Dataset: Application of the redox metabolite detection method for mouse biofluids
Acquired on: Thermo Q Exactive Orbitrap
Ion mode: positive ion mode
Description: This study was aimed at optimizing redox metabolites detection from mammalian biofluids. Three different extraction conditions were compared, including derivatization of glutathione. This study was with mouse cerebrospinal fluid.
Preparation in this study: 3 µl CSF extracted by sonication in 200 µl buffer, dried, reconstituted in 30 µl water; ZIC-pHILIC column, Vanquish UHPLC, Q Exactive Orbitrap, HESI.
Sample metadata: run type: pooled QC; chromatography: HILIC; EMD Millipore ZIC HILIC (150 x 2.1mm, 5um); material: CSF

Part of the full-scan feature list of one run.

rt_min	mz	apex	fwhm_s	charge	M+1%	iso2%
10.25	476.321	2.4e4	13	-	-	-
10.25	166.046	2.4e4	18	-	-	-
10.25	298.972	2.4e4	11	-	-	-
10.25	168.138	2.3e4	15	-	-	-
10.25	212.954	2.2e4	20	-	-	-
10.25	127.075	2.2e4	9	-	-	-
10.25	137.046	2.2e4	9	-	-	-
10.25	181.122	2.1e4	11	-	-	-
10.25	457.158	2.1e4	13	-	-	-
10.25	408.368	2.0e4	9	-	-	-
10.29	464.144	3.0e4	71	-	-	-
10.29	139.087	2.6e4	11	-	-	-
10.29	262.143	2.4e4	11	-	-	-
10.29	74.060	2.1e4	13	-	-	-
10.29	165.113	2.1e4	26	-	-	-
10.33	337.087	3.6e4	13	-	-	-
10.33	206.067	3.2e4	57	-	-	-
10.33	180.044	2.7e4	18	-	-	-
10.33	289.273	2.5e4	18	-	-	-
10.33	477.398	2.1e4	11	-	-	-
10.36	129.139	2.9e4	72	-	-	-
10.40	237.169	3.0e4	109	-	-	-
10.40	336.310	2.5e4	13	-	-	-
10.40	186.160	2.5e4	18	-	-	-
10.40	185.117	2.4e4	20	-	-	-
10.40	107.070	2.1e4	13	-	-	-
10.40	189.149	2.0e4	9	-	-	-
10.40	167.082	1.5e4	9	-	-	-
10.43	249.045	3.6e4	9	-	-	-
10.43	304.899	2.7e4	18	-	-	-
10.43	535.264	2.5e4	9	-	-	-
10.43	226.097	2.2e4	24	-	-	-
10.43	169.086	1.9e4	15	-	-	-
10.47	297.058	3.0e4	79	-	-	-
10.47	686.200	2.8e4	9	-	-	-
10.47	140.118	2.5e4	15	-	-	-
10.47	251.070	2.1e4	11	-	-	-
10.47	198.001	2.0e4	11	-	-	-
10.51	493.350	3.5e4	39	-	-	-
10.51	150.998	3.0e4	20	-	-	-
